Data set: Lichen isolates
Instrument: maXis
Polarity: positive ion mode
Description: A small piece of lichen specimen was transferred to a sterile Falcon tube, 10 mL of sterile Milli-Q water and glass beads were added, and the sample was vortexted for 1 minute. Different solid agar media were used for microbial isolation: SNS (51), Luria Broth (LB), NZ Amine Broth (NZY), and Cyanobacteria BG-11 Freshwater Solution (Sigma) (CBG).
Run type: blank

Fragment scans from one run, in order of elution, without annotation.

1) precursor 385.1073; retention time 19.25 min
m/z | Abundance
130.1591 | 2
167.0975 | 2
190.9610 | 2
307.2638 | 2
315.2242 | 3
328.2678 | 2
340.2351 | 2
347.2832 | 2
357.7912 | 2
365.4020 | 2
366.9063 | 2
369.4000 | 2
369.4497 | 2
382.9798 | 2
383.0266 | 2
383.2269 | 2
383.3128 | 100

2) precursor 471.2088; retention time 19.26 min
m/z | Abundance
125.0936 | 16
132.0575 | 17
149.0530 | 17
159.0338 | 15
190.0188 | 16
221.0822 | 18
223.2092 | 18
230.0342 | 15
262.8249 | 16
266.9679 | 16
285.9200 | 18
313.2057 | 15
329.1989 | 15
342.2978 | 17
381.2719 | 34
394.0898 | 16
398.2453 | 17
400.1779 | 17
411.3834 | 16
452.4236 | 21
452.4579 | 16
453.4298 | 16
468.3502 | 15
468.3986 | 25
469.1797 | 17
469.2357 | 15
469.3025 | 100
469.3512 | 32

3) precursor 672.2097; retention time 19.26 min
m/z | Abundance
179.0002 | 39
194.9976 | 46
211.9948 | 40
258.2087 | 40
260.1087 | 34
385.2332 | 45
393.2052 | 41
421.3480 | 42
463.4055 | 35
545.4135 | 50
546.4060 | 40
563.4296 | 49
601.4860 | 43
613.4653 | 53
613.5243 | 40
614.4681 | 79
614.5016 | 45
645.5027 | 33
657.4406 | 33
657.6460 | 100
658.6266 | 34
668.5698 | 57
669.5357 | 55
669.6313 | 51
670.4405 | 71
670.5002 | 32
670.5372 | 71
670.6125 | 66

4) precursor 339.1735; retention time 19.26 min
m/z | Abundance
69.0306 | 30
92.0046 | 28
167.0023 | 35
192.1454 | 27
196.2447 | 27
252.2849 | 37
260.8539 | 35
264.9620 | 30
265.1985 | 35
272.9653 | 29
282.9561 | 29
285.8056 | 40
297.0376 | 50
298.9409 | 27
301.2061 | 30
302.8976 | 30
321.3058 | 29
330.8367 | 29
332.2936 | 27
336.2527 | 35
337.1291 | 46
337.1934 | 100
337.2321 | 32

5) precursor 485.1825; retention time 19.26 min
m/z | Abundance
105.9884 | 22
108.0577 | 19
154.0413 | 18
155.8597 | 18
174.1214 | 26
200.1618 | 20
226.9625 | 21
242.1309 | 20
249.1807 | 22
279.1324 | 18
312.1217 | 20
314.7468 | 19
316.8229 | 18
319.3823 | 20
426.2661 | 18
440.3475 | 18
441.2958 | 100
442.2990 | 77
443.2878 | 19
445.3064 | 19
447.3878 | 18
469.4384 | 25
477.8239 | 20
480.4422 | 20
482.3918 | 18
483.2996 | 36
483.3623 | 43
483.4439 | 24

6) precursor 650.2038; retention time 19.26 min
m/z | Abundance
137.1162 | 62
149.0481 | 40
226.9536 | 54
231.0829 | 39
265.1435 | 41
277.2535 | 62
287.2205 | 46
375.2874 | 41
506.4181 | 40
558.4677 | 39
587.4545 | 41
629.5484 | 54
631.6019 | 46
632.5351 | 46
633.9449 | 46
646.4684 | 47
646.5433 | 90
646.6140 | 51
647.4241 | 82
647.4708 | 74
647.5377 | 100
647.6196 | 82
648.4032 | 71
648.4357 | 70
648.4887 | 82
648.5273 | 84
648.5683 | 94
648.6302 | 71

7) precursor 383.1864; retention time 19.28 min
m/z | Abundance
133.0637 | 40
135.8191 | 46
154.8232 | 42
163.8006 | 53
186.2356 | 37
194.9757 | 37
204.1380 | 49
229.9442 | 40
252.1811 | 38
273.0382 | 39
282.9868 | 37
284.1230 | 40
298.2778 | 46
315.1851 | 49
315.2327 | 100
316.2499 | 46
317.2949 | 44
321.2031 | 40
333.0312 | 39
339.8615 | 53
343.1902 | 39
347.8850 | 41
356.7874 | 42
358.1572 | 43
368.6781 | 39
373.2667 | 48
376.3222 | 48
381.2969 | 40

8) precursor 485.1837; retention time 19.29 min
m/z | Abundance
195.1092 | 19
242.1221 | 20
273.0810 | 18
281.2585 | 20
297.1411 | 20
312.1857 | 20
316.3172 | 18
319.2038 | 18
329.1707 | 18
345.2308 | 19
349.2934 | 18
368.2044 | 19
400.4097 | 18
424.3613 | 21
431.3900 | 18
441.2941 | 94
442.2948 | 28
452.3700 | 17
464.4291 | 20
467.3803 | 21
467.4879 | 18
468.3748 | 19
482.3078 | 22
482.3777 | 33
482.4285 | 29
483.3027 | 21
483.3745 | 100
483.4287 | 27

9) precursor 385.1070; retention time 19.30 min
m/z | Abundance
107.1022 | 3
118.0785 | 2
144.0707 | 2
247.8008 | 3
252.9593 | 2
267.0531 | 3
267.7464 | 3
281.8463 | 2
295.0760 | 2
315.2276 | 5
344.6926 | 2
351.0850 | 2
360.0582 | 2
361.2677 | 2
364.7032 | 3
371.7802 | 2
377.3554 | 2
379.3138 | 2
383.2470 | 4
383.3134 | 100

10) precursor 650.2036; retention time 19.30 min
m/z | Abundance
133.0959 | 18
137.0979 | 18
165.0895 | 17
169.1055 | 20
173.0807 | 35
179.1155 | 19
226.9450 | 33
281.2085 | 17
363.2489 | 19
365.7454 | 23
385.2380 | 57
430.2995 | 17
438.4295 | 18
455.8649 | 17
484.0010 | 20
629.5107 | 23
629.5479 | 21
630.6184 | 20
646.4774 | 31
646.6089 | 31
647.3476 | 19
647.4321 | 65
647.5432 | 100
647.6046 | 79
648.0891 | 18
648.4694 | 59
648.5460 | 38
648.6179 | 34

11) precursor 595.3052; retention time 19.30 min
m/z | Abundance
54.9931 | 41
146.1012 | 40
158.9639 | 35
158.9915 | 36
225.0004 | 34
270.9638 | 41
302.1056 | 34
329.2466 | 35
338.2588 | 34
461.3717 | 36
463.3532 | 36
469.2368 | 36
525.4554 | 37
541.4321 | 71
543.4204 | 100
547.2333 | 37
550.3233 | 45
551.3453 | 43
570.8077 | 42
573.5609 | 52
574.5576 | 43
591.5730 | 45
592.4241 | 45
592.5680 | 68
592.8427 | 45
593.4092 | 43
593.4859 | 82
593.5674 | 88

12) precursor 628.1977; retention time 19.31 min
m/z | Abundance
139.0859 | 34
146.1132 | 42
189.2326 | 38
195.0648 | 34
253.1683 | 34
276.2178 | 36
282.2542 | 35
353.1129 | 40
354.2732 | 36
359.2429 | 59
375.2999 | 35
386.3612 | 43
433.3600 | 42
439.1549 | 35
447.2836 | 38
569.3962 | 35
571.9161 | 47
573.5187 | 39
597.1288 | 37
611.5238 | 55
613.5287 | 50
625.3211 | 42
625.4399 | 34
625.5200 | 49
625.9413 | 43
626.3424 | 42
626.4207 | 100

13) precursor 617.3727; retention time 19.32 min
m/z | Abundance
205.1696 | 9
207.1864 | 16
209.2027 | 9
215.1832 | 7
217.0988 | 8
260.2198 | 7
261.2318 | 21
263.2483 | 100
264.2502 | 49
265.2608 | 10
299.2764 | 9
363.2792 | 7
365.2925 | 8
366.2974 | 8
459.4578 | 22
460.4738 | 8
556.4688 | 7
557.4882 | 7
559.4938 | 11
562.5222 | 11
599.5605 | 28
600.5779 | 8
601.5807 | 40
602.5843 | 14
614.5509 | 22
615.3849 | 10
615.4484 | 22
615.5640 | 80

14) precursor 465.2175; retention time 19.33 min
m/z | Abundance
135.0201 | 4
137.1351 | 5
254.9828 | 6
294.8025 | 5
298.2916 | 4
315.1713 | 5
354.2693 | 5
355.2645 | 11
363.0553 | 5
387.2928 | 4
391.2928 | 7
397.2538 | 5
398.0475 | 4
405.3153 | 7
420.3172 | 5
423.3422 | 4
426.1396 | 5
428.8720 | 5
445.8661 | 5
452.2303 | 4
452.8908 | 5
454.0648 | 5
456.3069 | 5
462.3431 | 9
463.1474 | 5
463.2775 | 4
463.3561 | 100
463.4194 | 6

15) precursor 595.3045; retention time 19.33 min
m/z | Abundance
79.9858 | 32
164.1013 | 30
237.0269 | 27
237.2314 | 38
283.2715 | 29
311.2966 | 35
330.2223 | 34
474.4852 | 29
527.3748 | 29
529.4422 | 28
541.4138 | 46
542.4713 | 35
549.3239 | 31
550.3414 | 43
574.5627 | 66
575.4802 | 34
575.5478 | 36
578.5032 | 33
591.5558 | 54
592.3655 | 44
592.4228 | 34
592.5042 | 32
592.5590 | 88
593.3428 | 40
593.4208 | 38
593.5020 | 100
593.5605 | 57
593.5716 | 47

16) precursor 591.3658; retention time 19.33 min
m/z | Abundance
101.0420 | 15
173.0729 | 67
181.1670 | 15
225.7832 | 16
237.2306 | 22
256.8614 | 14
291.3374 | 15
307.2679 | 15
337.2358 | 16
375.2072 | 15
431.4466 | 17
489.4279 | 15
516.4382 | 21
531.4626 | 16
533.4817 | 17
537.4349 | 17
550.3663 | 15
571.5365 | 27
573.5477 | 31
574.5353 | 16
574.5705 | 28
575.5393 | 23
588.5021 | 22
589.3314 | 24
589.3970 | 41
589.5471 | 100
589.6198 | 20
591.3730 | 20

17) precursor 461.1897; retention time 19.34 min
m/z | Abundance
90.0319 | 29
151.1503 | 33
189.1368 | 30
191.0824 | 27
233.9178 | 42
257.1773 | 31
262.2611 | 28
283.1844 | 28
307.1807 | 27
307.2330 | 29
327.2056 | 29
345.1471 | 26
361.7747 | 35
375.3229 | 29
384.1578 | 26
389.1987 | 35
393.2139 | 30
405.2993 | 28
405.3553 | 30
418.1045 | 26
442.3889 | 28
444.1489 | 26
458.0474 | 26
458.4133 | 51
458.5075 | 37
459.3248 | 90
459.3638 | 98
459.4231 | 100

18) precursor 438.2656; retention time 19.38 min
m/z | Abundance
99.0614 | 24
101.0376 | 9
109.0425 | 11
113.0769 | 10
115.0739 | 12
143.1256 | 10
175.1547 | 10
284.2882 | 10
301.2894 | 20
311.7872 | 10
316.1779 | 11
319.3008 | 19
320.9557 | 10
330.2463 | 11
356.0871 | 10
357.3524 | 100
358.3580 | 23
359.3564 | 12
378.6524 | 10
387.9887 | 11
413.4157 | 16
419.3776 | 10
421.3571 | 38
422.3617 | 21
435.3442 | 10
436.3482 | 12
436.3817 | 13
436.4312 | 14

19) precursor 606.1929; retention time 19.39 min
m/z | Abundance
58.0450 | 22
129.9910 | 23
197.1209 | 22
200.9487 | 25
249.2257 | 29
251.2425 | 36
265.1659 | 22
305.6886 | 22
317.2762 | 23
326.3123 | 27
338.3285 | 23
362.9291 | 22
426.4382 | 23
518.3334 | 22
563.3882 | 22
583.3416 | 23
585.4565 | 28
587.5277 | 29
589.5027 | 23
591.0629 | 22
602.4691 | 33
603.3987 | 100
603.5017 | 75
603.9041 | 24
603.9991 | 23
604.4176 | 77
604.5029 | 52
604.5463 | 48

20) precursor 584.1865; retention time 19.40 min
m/z | Abundance
149.1379 | 36
178.1387 | 33
181.1879 | 33
226.9524 | 34
242.9303 | 35
285.1428 | 33
315.1951 | 32
325.7984 | 37
332.1880 | 38
353.2388 | 32
383.2638 | 38
416.6719 | 44
423.3490 | 47
427.4170 | 32
451.1629 | 33
451.2073 | 33
469.4001 | 33
493.3398 | 39
495.2469 | 34
509.3240 | 36
520.3917 | 36
530.8692 | 39
535.3586 | 100
536.3613 | 57
573.8911 | 35
581.3646 | 39
582.4506 | 47
582.5919 | 53

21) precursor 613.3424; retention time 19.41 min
m/z | Abundance
202.1460 | 10
205.1707 | 23
207.0940 | 9
209.1383 | 9
249.2967 | 11
259.2144 | 22
260.2004 | 9
261.2341 | 57
262.8053 | 10
263.2481 | 100
268.1592 | 9
270.7434 | 10
300.3118 | 8
363.2761 | 18
444.9490 | 10
455.4270 | 13
459.4726 | 24
543.3182 | 11
559.4857 | 11
597.5458 | 9
599.5679 | 25
610.3381 | 12
610.4701 | 12
610.5101 | 13
611.3466 | 9
611.4235 | 10
611.4920 | 11
611.5291 | 18

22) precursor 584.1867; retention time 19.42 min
m/z | Abundance
173.0699 | 34
177.1382 | 36
209.1444 | 50
217.1065 | 39
221.1652 | 36
241.2245 | 43
252.2187 | 33
271.1075 | 35
297.1132 | 35
365.3299 | 41
430.2780 | 37
449.3744 | 52
473.5052 | 35
474.3111 | 35
478.7557 | 44
495.4824 | 34
500.0338 | 34
516.4012 | 34
525.4106 | 35
531.4523 | 54
535.3557 | 100
536.3580 | 72
537.3510 | 49
581.3509 | 41
581.4526 | 50
581.5016 | 81
582.4503 | 65
582.5112 | 56

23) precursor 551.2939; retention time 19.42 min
m/z | Abundance
115.0144 | 18
135.0285 | 75
139.1302 | 14
151.0218 | 34
163.9124 | 15
168.9603 | 14
169.0340 | 38
297.1765 | 71
298.1861 | 40
302.3368 | 15
317.2093 | 16
388.3465 | 16
433.3360 | 15
461.4265 | 100
462.4295 | 64
463.4352 | 26
489.4404 | 15
493.3996 | 48
494.3996 | 28
514.7562 | 14
531.4559 | 33
548.4612 | 17
548.9096 | 15
549.3450 | 41
549.3813 | 29
549.4603 | 23
549.5157 | 24
551.2856 | 16

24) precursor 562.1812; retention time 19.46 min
m/z | Abundance
166.9359 | 8
206.1879 | 8
207.0730 | 21
226.9537 | 8
291.2650 | 100
292.2734 | 30
300.2578 | 8
309.2810 | 8
362.9343 | 9
371.8955 | 8
404.3904 | 8
434.2971 | 8
466.3744 | 8
473.3866 | 8
496.3080 | 11
500.2976 | 8
504.4386 | 8
537.3661 | 8
544.5132 | 8
545.5099 | 25
546.5185 | 13
558.4683 | 9
559.1609 | 13
559.4058 | 35
559.4648 | 23
559.4999 | 21
560.3979 | 18
560.5057 | 33

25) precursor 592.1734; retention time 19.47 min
m/z | Abundance
173.0793 | 42
180.1560 | 27
183.0984 | 28
219.1400 | 25
226.9500 | 30
231.1895 | 27
255.2819 | 25
259.0128 | 24
305.2480 | 26
327.2383 | 24
459.3267 | 27
464.2450 | 24
485.2325 | 24
516.4456 | 27
533.4729 | 42
537.4412 | 25
539.4420 | 29
562.3582 | 39
572.5431 | 27
573.5468 | 60
575.5588 | 29
588.4733 | 24
588.5405 | 30
589.3976 | 70
589.4764 | 99
589.5398 | 100
590.5103 | 53
590.5475 | 99

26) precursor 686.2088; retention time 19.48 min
m/z | Abundance
69.9350 | 77
82.9951 | 67
150.0440 | 67
161.0208 | 73
219.1812 | 61
229.0088 | 72
293.1865 | 70
294.9375 | 67
311.2477 | 63
329.2432 | 99
334.3185 | 71
347.1767 | 61
405.2635 | 75
425.7292 | 61
427.8096 | 67
457.4218 | 71
480.2196 | 66
495.8470 | 62
531.4933 | 61
584.3538 | 66
584.8591 | 73
585.3694 | 65
611.5035 | 62
663.4626 | 71
670.5612 | 76
671.6014 | 81
683.4382 | 100
683.5444 | 77

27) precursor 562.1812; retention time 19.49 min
m/z | Abundance
165.0588 | 9
205.1675 | 17
226.9509 | 9
291.2641 | 100
292.2698 | 49
294.9380 | 9
362.9283 | 15
366.0728 | 11
375.2652 | 10
472.3488 | 8
477.3678 | 15
487.0446 | 10
497.3192 | 9
501.4191 | 9
503.7713 | 9
505.4438 | 9
531.3802 | 8
544.4434 | 10
545.5131 | 29
545.9305 | 9
559.3387 | 18
559.3920 | 28
559.4379 | 19
559.4955 | 27
560.3405 | 12
560.3900 | 10
560.4738 | 20
560.5060 | 18

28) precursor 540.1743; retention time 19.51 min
m/z | Abundance
151.0769 | 56
169.1960 | 45
173.0806 | 46
184.0987 | 44
200.9514 | 84
203.1467 | 51
208.2074 | 45
215.9400 | 56
226.9519 | 81
230.0769 | 50
249.0115 | 64
265.9696 | 53
269.2808 | 82
271.2815 | 53
279.1429 | 46
281.2669 | 46
327.2415 | 51
358.3417 | 50
409.0502 | 49
418.4463 | 50
426.2833 | 70
472.4194 | 50
495.2978 | 100
537.3996 | 93
537.5547 | 52
538.3610 | 72
538.4027 | 73
538.4521 | 68

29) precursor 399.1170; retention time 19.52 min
m/z | Abundance
118.0719 | 27
173.0833 | 32
203.8253 | 26
218.1920 | 32
252.0831 | 30
259.1343 | 33
273.1796 | 26
282.2707 | 33
299.2788 | 32
311.2965 | 27
330.2486 | 26
331.2682 | 36
333.2164 | 29
335.2889 | 27
336.3007 | 29
343.1827 | 32
353.0753 | 28
359.3295 | 26
367.9676 | 29
373.3480 | 39
377.2880 | 30
380.3197 | 29
383.3572 | 29
392.3600 | 26
397.0355 | 26
397.1942 | 26
397.3212 | 100
397.3744 | 36

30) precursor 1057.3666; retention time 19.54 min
m/z | Abundance
158.9664 | 70
221.0383 | 64
226.9543 | 100
232.8992 | 67
261.2178 | 70
265.9602 | 94
266.9652 | 70
329.2393 | 80
337.1956 | 65
345.2174 | 59
399.0210 | 81
451.2012 | 68
462.3126 | 65
465.3815 | 81
481.3817 | 68
498.8826 | 68
545.4281 | 68
576.4991 | 65
601.2551 | 65
618.5811 | 68
627.4834 | 74
634.8636 | 62
639.4806 | 74
745.2096 | 78
747.0200 | 81
822.6837 | 78
923.7950 | 61
1011.9187 | 61

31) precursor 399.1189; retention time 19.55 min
m/z | Abundance
66.0880 | 36
101.0400 | 26
103.0566 | 27
125.0278 | 28
169.1029 | 22
242.0850 | 21
243.9435 | 20
270.1126 | 22
287.1942 | 28
291.1812 | 26
299.2698 | 34
317.2914 | 39
325.3434 | 23
327.2812 | 20
329.2420 | 61
329.7451 | 25
336.3008 | 23
346.8167 | 28
360.2957 | 22
373.3496 | 23
374.1978 | 23
375.3734 | 20
380.3405 | 25
388.3393 | 31
389.3400 | 23
396.3482 | 32
397.3208 | 100
397.3966 | 21

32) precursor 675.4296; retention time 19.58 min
m/z | Abundance
119.0515 | 21
173.0812 | 23
245.1636 | 21
303.2802 | 34
305.2435 | 41
317.3056 | 34
322.3433 | 30
421.3575 | 41
461.7822 | 23
526.3591 | 21
571.1691 | 24
573.4783 | 32
617.5811 | 43
633.8813 | 22
657.6375 | 100
658.6483 | 77
659.6372 | 26
660.6577 | 27
671.4759 | 30
671.5414 | 35
671.6274 | 54
672.4014 | 21
672.4709 | 22
672.6029 | 23
673.4206 | 37
673.4744 | 24
673.5101 | 28
673.6246 | 50

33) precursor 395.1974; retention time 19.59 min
m/z | Abundance
115.0594 | 7
131.0488 | 6
141.0598 | 6
142.9977 | 7
153.9774 | 6
158.9689 | 7
186.8527 | 6
193.0574 | 9
208.1874 | 6
209.1045 | 6
226.9481 | 7
232.0587 | 6
263.2258 | 6
280.2281 | 6
287.2617 | 8
296.2019 | 6
297.8346 | 6
299.2859 | 9
315.2809 | 9
317.2860 | 9
329.2408 | 12
330.2440 | 11
336.3105 | 7
373.3491 | 15
374.3453 | 6
384.3608 | 6
393.2065 | 100
393.3128 | 13

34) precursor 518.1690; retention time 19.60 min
m/z | Abundance
107.9689 | 26
135.0801 | 29
152.0495 | 29
158.9628 | 45
183.1708 | 29
273.1794 | 28
295.2911 | 29
334.2578 | 43
336.2676 | 29
377.2954 | 31
384.0951 | 27
392.1448 | 35
431.3028 | 29
447.2325 | 28
449.3773 | 41
476.8418 | 29
477.3896 | 27
478.4033 | 29
497.3914 | 57
498.4005 | 43
499.4335 | 27
500.4113 | 30
515.3495 | 100
515.3771 | 76
515.4470 | 39
516.3560 | 58
516.3793 | 89
516.4594 | 46

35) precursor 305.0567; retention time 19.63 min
m/z | Abundance
47.9036 | 55
52.9939 | 59
71.9380 | 58
100.9019 | 73
100.9879 | 61
120.0830 | 74
126.9863 | 65
155.9867 | 74
169.1234 | 62
184.8204 | 57
191.1868 | 61
204.8124 | 76
221.9060 | 77
222.2589 | 57
254.9286 | 58
255.2210 | 73
267.7037 | 62
269.8540 | 59
274.2562 | 66
274.9257 | 62
285.1199 | 64
286.8601 | 73
288.1492 | 55
296.2290 | 62
302.9176 | 100
303.1890 | 99

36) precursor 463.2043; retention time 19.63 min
m/z | Abundance
213.1878 | 29
223.1827 | 27
226.9568 | 35
239.0749 | 27
251.1295 | 28
261.7808 | 27
265.1470 | 33
265.1859 | 31
268.1435 | 31
279.2258 | 30
321.1101 | 31
329.2381 | 29
347.2221 | 29
347.3615 | 40
349.1964 | 29
354.8199 | 29
391.3046 | 31
407.3048 | 29
421.3213 | 33
423.3377 | 33
428.4308 | 44
453.8270 | 28
460.4137 | 44
460.4653 | 29
461.0378 | 38
461.3434 | 82
461.3816 | 85
461.3991 | 100

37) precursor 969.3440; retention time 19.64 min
m/z | Abundance
158.9657 | 44
197.9606 | 47
206.9971 | 46
226.9547 | 100
265.9676 | 45
324.2347 | 54
329.1667 | 46
329.2470 | 47
331.2934 | 61
362.9238 | 75
398.1068 | 45
404.4939 | 60
430.9102 | 59
436.1773 | 48
439.0376 | 47
441.2985 | 66
467.3885 | 45
503.3553 | 45
515.3979 | 47
531.3842 | 56
563.4415 | 47
567.2581 | 50
597.2983 | 49
630.3628 | 54
672.9691 | 54
702.8659 | 58
967.6389 | 51
967.7051 | 46

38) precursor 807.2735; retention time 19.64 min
m/z | Abundance
129.9823 | 57
142.0091 | 53
158.9688 | 58
175.0210 | 60
193.0848 | 61
216.9237 | 60
236.1328 | 60
329.2432 | 69
369.2130 | 54
379.3278 | 54
430.8920 | 63
441.2949 | 85
449.4281 | 57
453.3988 | 56
463.5026 | 58
535.3581 | 82
537.2591 | 56
571.4777 | 54
605.4589 | 57
670.8951 | 60
671.3437 | 76
723.2119 | 56
735.6287 | 58
767.5881 | 55
803.5845 | 61
805.5882 | 99
805.6519 | 81
805.7256 | 100

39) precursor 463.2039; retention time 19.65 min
m/z | Abundance
116.0519 | 25
123.0519 | 23
167.0101 | 22
180.1823 | 23
195.2229 | 25
202.1266 | 29
226.9569 | 38
239.9310 | 25
293.1402 | 26
315.2698 | 20
325.1957 | 20
329.2431 | 41
359.2347 | 23
383.2606 | 23
393.2074 | 23
401.3495 | 20
405.1824 | 22
422.2570 | 25
424.3700 | 24
427.3971 | 21
432.6510 | 20
444.3663 | 20
445.3864 | 26
447.3249 | 23
460.3856 | 21
461.3488 | 100
461.3863 | 64
461.3970 | 92

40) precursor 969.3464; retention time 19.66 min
m/z | Abundance
163.1107 | 74
164.0755 | 59
217.1024 | 62
226.9482 | 77
429.2672 | 77
430.9087 | 66
441.2863 | 71
442.2985 | 100
453.3477 | 71
455.2736 | 60
463.3549 | 69
465.3804 | 74
494.3445 | 63
501.4412 | 63
510.2662 | 66
541.4257 | 66
543.3887 | 62
555.3400 | 71
559.1455 | 67
584.3620 | 69
594.4025 | 62
605.3508 | 64
675.5527 | 67
676.9501 | 75
708.5833 | 67
764.6209 | 60
891.5651 | 60
893.3548 | 60

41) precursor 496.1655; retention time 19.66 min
m/z | Abundance
134.0664 | 21
151.1476 | 22
157.0045 | 28
158.9647 | 23
159.0666 | 22
179.0247 | 23
199.1355 | 31
226.9503 | 100
300.2950 | 25
321.2847 | 26
362.9246 | 55
392.2312 | 22
409.3113 | 23
429.7786 | 22
430.9107 | 28
432.2951 | 42
436.3433 | 31
438.3412 | 24
439.2777 | 27
477.3371 | 22
485.3322 | 24
485.8453 | 25
493.3040 | 34
493.3383 | 35
493.3774 | 43
494.3429 | 29
494.4583 | 25
494.5640 | 57

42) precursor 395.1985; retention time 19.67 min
m/z | Abundance
117.0704 | 9
155.0905 | 8
157.9615 | 7
158.9662 | 8
159.1168 | 8
167.1336 | 7
188.0405 | 8
209.2078 | 8
226.9477 | 7
237.1553 | 11
257.1801 | 7
277.9666 | 8
289.1330 | 8
313.2975 | 7
317.2941 | 20
329.2438 | 24
335.2245 | 7
335.2999 | 8
363.6732 | 9
373.3482 | 11
375.2105 | 7
379.3044 | 13
385.3400 | 9
388.7938 | 7
392.9805 | 7
393.2106 | 100
393.3167 | 9
393.3689 | 7

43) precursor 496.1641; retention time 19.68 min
m/z | Abundance
95.0942 | 16
213.0801 | 17
214.0836 | 17
226.9518 | 100
279.2755 | 17
303.3239 | 16
305.0873 | 17
310.1840 | 16
341.3192 | 17
362.9272 | 26
376.8198 | 16
406.3330 | 16
424.3618 | 17
430.9066 | 25
447.8554 | 19
451.3243 | 17
453.2968 | 19
455.3040 | 22
461.3367 | 16
468.3784 | 18
477.4081 | 16
493.3250 | 30
493.3644 | 29
493.4268 | 21
493.8623 | 17
494.3686 | 21
494.4009 | 19
494.5659 | 77

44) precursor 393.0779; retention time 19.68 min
m/z | Abundance
97.0430 | 41
149.0360 | 46
153.8537 | 45
179.8885 | 38
187.1463 | 49
192.1097 | 43
196.1165 | 51
205.1256 | 55
226.9446 | 41
252.1554 | 45
253.1865 | 35
328.2247 | 37
329.2472 | 60
335.2936 | 51
339.0176 | 43
349.9738 | 40
351.2872 | 38
355.2509 | 51
373.3622 | 64
380.1187 | 53
383.8218 | 49
387.8132 | 42
390.2628 | 49
391.0811 | 56
391.2228 | 49
391.2503 | 50
391.2778 | 49
391.3461 | 100

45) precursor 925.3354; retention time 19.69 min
m/z | Abundance
226.9519 | 27
250.9118 | 12
262.1243 | 14
362.0089 | 11
410.3266 | 11
455.2821 | 13
463.3582 | 29
465.3708 | 40
466.3750 | 13
467.3708 | 15
469.2791 | 10
470.4007 | 11
503.4186 | 12
507.3968 | 13
514.1919 | 11
515.8902 | 10
518.8418 | 11
534.1999 | 13
551.4258 | 13
601.1810 | 11
606.0610 | 13
725.5898 | 12
733.2064 | 12
778.0749 | 12
922.0068 | 100
922.9995 | 30
923.6459 | 16
923.7462 | 14

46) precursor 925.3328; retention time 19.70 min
m/z | Abundance
158.9613 | 28
177.0835 | 16
185.0803 | 20
226.9515 | 24
264.0949 | 16
291.8097 | 17
302.9274 | 16
362.9241 | 34
380.8918 | 21
422.4375 | 16
430.9071 | 20
439.4132 | 19
451.3882 | 16
463.3635 | 19
465.3666 | 46
466.3741 | 36
467.3791 | 16
481.3708 | 32
481.9406 | 20
535.3621 | 16
550.3007 | 18
576.2744 | 16
638.3132 | 19
668.0734 | 17
719.7481 | 17
890.6155 | 18
922.0072 | 100
923.0021 | 24

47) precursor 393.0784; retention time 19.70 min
m/z | Abundance
122.0561 | 69
141.0739 | 66
150.9692 | 58
159.8735 | 56
189.0464 | 84
218.7922 | 72
221.0767 | 70
252.2000 | 78
253.2473 | 66
264.1855 | 64
275.1271 | 100
293.2155 | 59
297.7142 | 64
305.2094 | 66
317.2873 | 64
317.3763 | 66
326.2953 | 84
335.2972 | 63
355.2664 | 59
369.3165 | 61
371.3387 | 58
372.2099 | 56
375.1994 | 58
390.3105 | 63
390.3448 | 70
391.2060 | 80
391.3148 | 67
391.3807 | 72

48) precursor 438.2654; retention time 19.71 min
m/z | Abundance
100.0700 | 13
102.0689 | 10
110.8962 | 11
111.1185 | 10
129.9982 | 10
153.1067 | 10
171.0781 | 13
184.2229 | 12
217.2083 | 11
223.7451 | 12
233.9421 | 10
279.2260 | 12
294.0886 | 12
301.2901 | 30
302.2976 | 13
339.3441 | 20
357.3559 | 100
358.3578 | 60
381.2881 | 10
398.9652 | 11
399.2471 | 16
412.1797 | 11
421.3558 | 38
423.3788 | 11
426.3490 | 12
436.3565 | 14
436.3881 | 14
436.4204 | 16

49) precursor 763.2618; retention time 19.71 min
m/z | Abundance
136.1161 | 51
207.1891 | 97
226.9483 | 57
236.1489 | 52
256.9602 | 56
310.1668 | 53
351.2078 | 47
381.2997 | 49
397.2259 | 60
457.3489 | 49
484.8067 | 56
495.3526 | 47
529.4409 | 50
543.2872 | 64
566.8721 | 50
627.4183 | 47
631.2579 | 57
631.4729 | 56
691.4965 | 48
720.4958 | 50
730.5959 | 47
758.9857 | 49
759.7120 | 63
759.7512 | 60
760.5484 | 60
760.6832 | 71
761.5930 | 100
761.6680 | 92

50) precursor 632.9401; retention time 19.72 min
m/z | Abundance
116.0798 | 24
118.9754 | 29
147.0697 | 24
226.9515 | 59
259.2238 | 28
277.2270 | 31
277.2604 | 39
279.2817 | 25
307.2257 | 25
357.0661 | 27
362.9273 | 99
371.0881 | 27
373.0992 | 32
396.2028 | 29
396.2860 | 30
430.9113 | 59
495.7485 | 25
564.3393 | 25
575.4961 | 38
581.4773 | 28
611.5298 | 29
615.5754 | 35
629.4773 | 29
629.5451 | 39
630.1984 | 29
631.1757 | 90
631.3657 | 63
631.4393 | 100

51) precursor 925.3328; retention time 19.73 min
m/z | Abundance
171.0441 | 18
199.0653 | 20
216.9251 | 18
219.0423 | 20
226.7559 | 24
226.9477 | 51
362.9316 | 34
375.2338 | 21
386.9242 | 22
437.4042 | 24
463.3541 | 50
465.2180 | 38
465.2953 | 25
465.3639 | 19
466.3810 | 22
467.0959 | 19
469.2863 | 28
497.3273 | 19
499.3088 | 20
503.3284 | 19
573.3822 | 20
601.4838 | 20
645.2050 | 20
715.4348 | 26
887.0072 | 22
922.0117 | 100
923.0028 | 55
923.6359 | 22
